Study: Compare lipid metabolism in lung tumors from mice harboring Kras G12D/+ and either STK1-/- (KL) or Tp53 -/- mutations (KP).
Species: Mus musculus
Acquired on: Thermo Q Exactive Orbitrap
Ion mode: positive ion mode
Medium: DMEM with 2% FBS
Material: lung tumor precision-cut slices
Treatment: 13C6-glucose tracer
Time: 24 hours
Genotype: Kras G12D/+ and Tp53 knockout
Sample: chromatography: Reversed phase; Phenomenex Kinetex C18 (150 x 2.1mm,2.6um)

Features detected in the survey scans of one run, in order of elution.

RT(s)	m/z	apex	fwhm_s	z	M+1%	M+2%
664	741.576	6.9e5	4	-	-	-
664	775.547	6.6e5	7	-	-	-
665	840.558	5.3e6	5	1	43	13
665	566.553	4.5e6	5	1	42	-
665	857.585	4.3e6	6	1	46	16
665	948.330	1.5e6	5	1	36	-
665	582.607	1.2e6	4	-	-	-
665	805.536	1.1e6	5	-	-	-
665	776.522	1.0e6	4	-	-	-
665	972.734	9.6e5	5	-	-	-
665	739.526	8.7e5	8	-	-	-
665	719.531	8.3e5	11	-	-	-
665	827.731	8.3e5	41	-	-	-
665	751.519	6.4e5	4	-	-	-
665	776.579	5.4e6	6	1	51	14
665	793.548	2.1e6	4	-	-	-
665	711.592	1.8e6	6	1	38	72
665	649.401	1.7e6	5	1	40	-
665	863.604	9.9e5	4	1	58	47
665	862.539	8.9e5	5	-	-	-
665	715.605	7.8e5	5	-	-	-
665	846.578	7.6e5	5	-	-	-
665	852.598	7.3e5	4	-	-	-
665	779.589	7.0e5	7	-	-	-
665	841.667	7.0e5	10	-	-	-
665	733.556	6.8e5	6	-	-	-
665	635.539	6.3e5	4	-	-	-
666	657.234	6.1e6	6	1	27	8
666	802.538	8.8e5	8	-	-	-
666	1015.723	7.0e5	6	-	-	-
666	850.592	6.5e5	6	-	-	-
666	1263.829	1.6e6	6	1	74	39
666	1032.727	9.2e5	5	-	-	-
666	968.530	6.5e5	8	-	-	-
667	1033.734	5.6e6	6	1	55	21
667	723.540	2.8e6	6	1	50	-
667	960.532	2.5e6	6	2	123	-
667	709.608	1.7e6	5	-	-	-
667	816.573	1.7e6	6	1	53	-
667	707.578	1.4e6	5	1	48	108
667	732.598	8.5e5	4	-	-	-
667	799.548	6.3e5	4	-	-	-
667	1229.772	2.4e6	5	1	58	25
667	512.277	1.6e6	4	1	30	-
667	1042.738	1.4e6	4	1	41	-
667	530.287	9.2e5	6	-	-	-
667	828.535	7.6e5	13	-	-	-
667	717.527	7.6e5	8	-	-	-
667	639.534	6.6e5	7	-	-	-
668	871.569	6.8e6	5	1	54	16
668	611.539	5.4e6	5	1	50	12
668	769.549	4.1e6	5	1	47	-
668	1024.677	4.1e6	5	1	49	23
668	752.522	2.8e6	12	1	42	-
668	659.512	1.9e6	5	1	32	-
668	736.512	1.0e6	9	-	-	-
668	583.508	8.5e5	6	1	49	-
668	768.517	7.3e5	9	-	-	-
668	822.527	7.1e5	8	-	-	-
669	777.536	1.2e6	5	-	-	-
669	733.619	9.4e5	5	-	-	-
669	679.448	3.7e6	5	1	46	-
669	586.549	3.2e6	6	-	-	-
669	782.612	2.2e6	6	1	75	91
669	723.585	2.1e6	11	1	71	95
669	596.582	1.9e6	6	-	-	-
669	585.545	1.5e6	4	-	-	-
669	731.612	1.5e6	8	-	-	-
669	768.545	1.2e6	5	-	-	-
669	1498.058	1.1e6	4	1	90	48
670	590.562	6.8e6	5	1	46	-
670	592.569	6.3e6	5	1	37	-
670	588.555	4.9e6	5	1	56	-
670	769.569	4.4e6	5	1	36	35
670	708.552	3.8e6	4	1	36	-
670	771.514	2.8e6	5	1	40	-
670	727.599	2.5e6	7	1	55	105
670	752.542	2.4e6	6	-	-	-
670	587.552	2.2e6	6	-	-	-
670	584.542	2.1e6	5	-	-	-
670	786.625	1.4e6	5	1	51	52
670	778.598	1.3e6	5	1	62	-
670	763.579	1.2e6	5	1	52	-
670	936.626	1.1e6	5	-	-	-
670	604.609	1.1e6	4	1	50	-
670	774.527	1.0e6	6	-	-	-
670	761.572	9.2e5	5	-	-	-
670	598.589	8.8e5	4	-	-	-
670	594.576	4.2e6	5	1	28	-
670	780.606	1.9e6	4	1	67	-
670	767.592	1.5e6	5	1	37	65
670	765.586	1.4e6	6	-	-	-
670	1504.078	1.2e6	4	1	72	45
670	798.527	1.2e6	8	1	61	-
670	606.616	8.3e5	5	1	39	-
671	677.559	2.9e6	5	1	46	-
671	726.504	2.3e6	6	1	44	-
671	1454.051	1.2e6	5	1	63	96
671	602.603	1.2e6	5	1	54	-
671	1459.067	1.2e6	4	1	77	71
671	732.616	8.6e5	4	-	-	-
671	600.596	8.6e5	5	-	-	-
671	1411.047	7.7e5	3	-	-	-
671	597.586	7.0e5	5	-	-	-
671	897.622	2.1e6	5	1	52	-
671	771.561	1.5e6	5	-	-	-
671	615.534	8.7e5	6	-	-	-
671	778.558	7.4e5	11	-	-	-
671	776.594	7.4e5	4	1	63	-
672	933.546	1.1e6	5	-	-	-
672	1408.039	7.1e5	4	-	-	-
672	746.533	6.9e5	6	-	-	-
672	914.574	4.6e6	5	1	45	-
672	765.537	2.1e6	13	-	-	-
672	1453.048	1.5e6	5	-	-	-
672	774.564	1.3e6	7	1	57	-
672	847.569	1.3e6	6	1	70	-
672	857.566	1.0e6	10	-	-	-
672	1637.093	8.0e5	5	1	56	68
672	1458.063	7.5e5	4	-	-	-
672	920.594	6.7e5	4	-	-	-
673	763.557	1.7e6	5	1	43	-
673	826.727	1.3e6	35	-	-	-
673	937.624	1.2e6	5	1	66	-
673	819.598	1.1e6	15	1	50	82
673	730.527	2.9e6	2	-	-	-
673	777.574	2.8e6	6	1	37	22
673	834.566	2.7e6	6	-	-	-
673	854.554	1.7e6	16	-	-	-
673	642.584	1.7e6	5	-	-	-
673	587.540	1.2e6	7	1	45	-
673	662.475	1.1e6	8	-	-	-
673	919.640	9.9e5	6	-	-	-
673	547.472	9.2e5	20	-	-	-
673	824.751	9.2e5	11	-	-	-
673	889.795	7.2e5	40	-	-	-
673	747.536	6.9e5	3	-	-	-
673	862.784	6.3e5	6	-	-	-
674	895.591	1.7e6	6	-	-	-
674	813.575	1.2e6	7	1	71	66
674	872.594	1.1e6	5	-	-	-
674	812.573	1.0e6	10	-	-	-
674	870.616	8.9e5	3	-	-	-
674	1636.089	7.2e5	5	-	-	-
674	914.816	1.6e6	20	-	-	-
674	740.562	1.5e6	5	-	-	-
674	745.578	1.5e6	4	-	-	-
674	889.618	1.4e6	6	1	50	46
674	636.564	1.2e6	5	-	-	-
674	1767.148	9.4e5	4	1	92	-
674	867.817	7.0e5	24	-	-	-
674	823.611	6.5e5	6	-	-	-
674	610.558	6.3e5	6	-	-	-
675	833.563	6.1e6	8	-	-	-
675	913.620	5.5e6	6	1	52	36
675	1774.121	4.2e6	4	1	104	75
675	896.594	4.2e6	6	1	54	28
675	1750.121	2.9e6	4	1	85	53
675	741.565	2.6e6	4	1	52	74
675	734.569	2.6e6	6	-	-	-
675	898.776	2.4e6	40	1	37	-
675	639.574	2.1e6	6	-	-	-
675	640.578	1.9e6	5	-	-	-
675	917.634	1.4e6	6	1	65	-
675	737.552	1.4e6	3	-	-	-
675	583.324	1.4e6	7	1	33	-
675	926.807	1.3e6	48	-	-	-
675	641.581	1.3e6	5	-	-	-
675	855.558	1.3e6	7	-	-	-
675	1791.148	1.3e6	4	1	91	56
675	635.561	1.2e6	5	-	-	-
675	827.663	1.1e6	6	-	-	-
675	817.592	1.0e6	8	1	72	-
675	858.754	1.0e6	13	1	46	-
675	885.580	9.4e5	4	-	-	-
675	886.822	8.6e5	24	-	-	-
675	643.588	8.3e5	6	-	-	-
675	902.613	8.2e5	4	1	56	-
675	852.554	7.8e5	7	-	-	-
675	901.611	6.8e5	5	-	-	-
675	586.334	6.6e5	3	-	-	-
675	950.817	6.3e5	18	-	-	-
676	675.589	6.6e6	5	1	44	11
676	909.546	5.6e6	7	1	48	-
676	882.570	2.3e6	4	1	52	-
676	739.559	1.5e6	4	-	-	-
676	638.571	1.4e6	7	-	-	-
676	738.555	1.2e6	5	-	-	-
676	644.591	1.1e6	5	1	35	-
676	736.548	8.8e5	4	-	-	-
676	1649.084	8.8e5	12	1	89	-
676	674.583	7.6e5	4	-	-	-
676	603.293	7.4e5	6	-	-	-
676	517.446	6.4e5	8	-	-	-
676	637.567	1.6e6	6	-	-	-
676	692.593	1.3e6	6	-	-	-
676	856.569	1.3e6	10	-	-	-
676	513.537	1.2e6	5	-	-	-
676	822.563	8.8e5	5	-	-	-
676	886.550	7.9e5	12	-	-	-
